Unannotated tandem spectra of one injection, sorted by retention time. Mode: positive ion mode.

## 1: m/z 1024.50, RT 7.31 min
746.401: 25
990.280: 28
1000.643: 28
1001.577: 36
1001.665: 65
1002.217: 64
1002.519: 100
1002.586: 36
1003.528: 72
1003.599: 32
1004.537: 86
1004.572: 36
1005.534: 50
1009.580: 43
1010.154: 36
1012.400: 50
1012.750: 29
1014.513: 64
1014.627: 93
1015.522: 43
1015.645: 79
1017.588: 22
1017.883: 29
1018.304: 36
1018.562: 43
1020.486: 54
1021.533: 72
1022.544: 36

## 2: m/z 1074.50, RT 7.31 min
112.895: 16
114.888: 20
332.056: 12
832.366: 13
860.277: 13
882.253: 13
890.258: 14
894.248: 14
988.188: 21
1052.287: 22
1052.566: 29
1053.572: 59
1054.170: 66
1055.567: 100
1057.286: 22
1057.621: 37
1058.126: 29
1060.875: 52
1062.281: 22
1063.632: 22
1064.309: 15
1065.351: 30
1065.528: 48
1066.334: 34
1066.614: 30
1069.005: 52
1071.509: 30
1072.124: 22

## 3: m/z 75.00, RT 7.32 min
53.001: 16
53.038: 4
58.992: 5
59.049: 100
60.045: 7
61.037: 17
65.036: 4
69.044: 19
70.064: 9
72.077: 4

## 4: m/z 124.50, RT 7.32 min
55.057: 4
58.066: 54
59.049: 44
59.073: 15
61.035: 7
65.040: 20
66.044: 5
70.067: 16
71.050: 5
72.082: 6
73.065: 10
77.039: 10
79.054: 5
81.069: 8
84.046: 5
91.056: 7
104.065: 5
106.067: 5
107.074: 5
109.010: 7
114.070: 4
114.090: 5
115.055: 5
116.065: 9
118.088: 100
119.091: 10
121.029: 11
122.101: 5

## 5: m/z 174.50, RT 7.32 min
65.037: 11
69.033: 12
69.071: 13
70.065: 35
77.039: 10
89.059: 9
91.052: 11
93.068: 8
98.060: 100
103.046: 10
105.069: 13
117.059: 13
118.085: 9
120.081: 17
121.027: 8
128.067: 29
133.065: 17
135.044: 14
146.061: 13
149.024: 43
152.067: 9
153.125: 13
154.122: 76
161.098: 10
162.114: 50
163.042: 17
163.121: 13
170.095: 13

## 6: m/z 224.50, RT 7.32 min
57.069: 8
60.080: 8
69.070: 7
85.028: 100
86.031: 8
91.053: 12
93.071: 10
115.055: 10
117.069: 7
118.066: 13
119.085: 9
121.029: 7
121.065: 7
129.071: 12
144.099: 16
146.060: 16
149.024: 29
159.067: 10
165.057: 11
177.129: 12
187.096: 36
188.071: 23
205.158: 43
206.161: 12
209.149: 8
217.107: 6
219.177: 13
220.181: 12

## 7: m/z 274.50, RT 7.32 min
57.069: 3
95.086: 7
121.029: 4
130.049: 8
149.022: 100
150.025: 9
180.138: 11
205.083: 6
261.079: 3
265.185: 12
270.280: 4

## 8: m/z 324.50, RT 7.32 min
86.061: 11
89.060: 10
133.089: 16
135.119: 35
136.120: 8
164.108: 18
177.118: 9
178.122: 9
182.118: 15
197.929: 5
199.173: 6
217.130: 7
220.171: 100
221.174: 18
249.160: 7
283.182: 7
303.089: 6
304.207: 12
305.181: 12
305.222: 51
306.227: 17
307.234: 9
310.134: 5
316.217: 6
317.216: 5
318.197: 13
321.158: 16
322.201: 9

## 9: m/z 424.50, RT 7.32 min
385.208: 5
404.195: 6
409.184: 100
410.189: 36
411.186: 18
412.185: 4

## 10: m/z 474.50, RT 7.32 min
147.065: 13
190.124: 9
207.033: 10
221.083: 19
275.178: 9
281.050: 10
295.107: 11
341.017: 38
342.020: 10
343.013: 9
360.226: 10
369.117: 19
429.088: 24
430.088: 11
431.087: 9
445.117: 34
445.270: 43
446.120: 17
446.273: 9
453.243: 13
457.211: 9
459.284: 14
461.140: 10
462.289: 14
463.147: 9
463.287: 100
464.293: 31
469.196: 33

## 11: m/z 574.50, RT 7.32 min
386.250: 13
469.289: 11
471.287: 18
475.303: 11
481.279: 9
485.272: 11
501.290: 16
516.307: 12
533.832: 10
553.232: 12
554.358: 13
555.234: 14
556.341: 39
557.272: 22
557.363: 26
558.318: 15
559.303: 34
560.339: 10
561.262: 10
568.347: 25
569.302: 22
569.842: 19
570.316: 18
571.300: 22
572.284: 14
572.344: 100

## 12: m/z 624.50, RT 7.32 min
221.085: 8
281.056: 9
355.072: 37
356.075: 9
357.073: 6
531.319: 8
553.298: 6
574.356: 6
586.371: 9
587.366: 8
598.360: 10
600.370: 8
601.371: 6
609.335: 8
610.181: 59
610.326: 13
611.196: 30
611.314: 6
612.187: 30
612.318: 29
612.377: 6
613.194: 14
613.327: 14
614.358: 16
615.342: 6
616.372: 100
617.375: 33
618.379: 17

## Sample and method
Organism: Homo sapiens
Acquired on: TripleTOF 5600+
This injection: material: serum; clinical group: NASH without carcinoma; method: SWATH positive mode
Study: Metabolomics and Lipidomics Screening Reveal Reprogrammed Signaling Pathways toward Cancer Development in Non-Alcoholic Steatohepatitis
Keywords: NASH, HCC, Cancer, Metabolomics
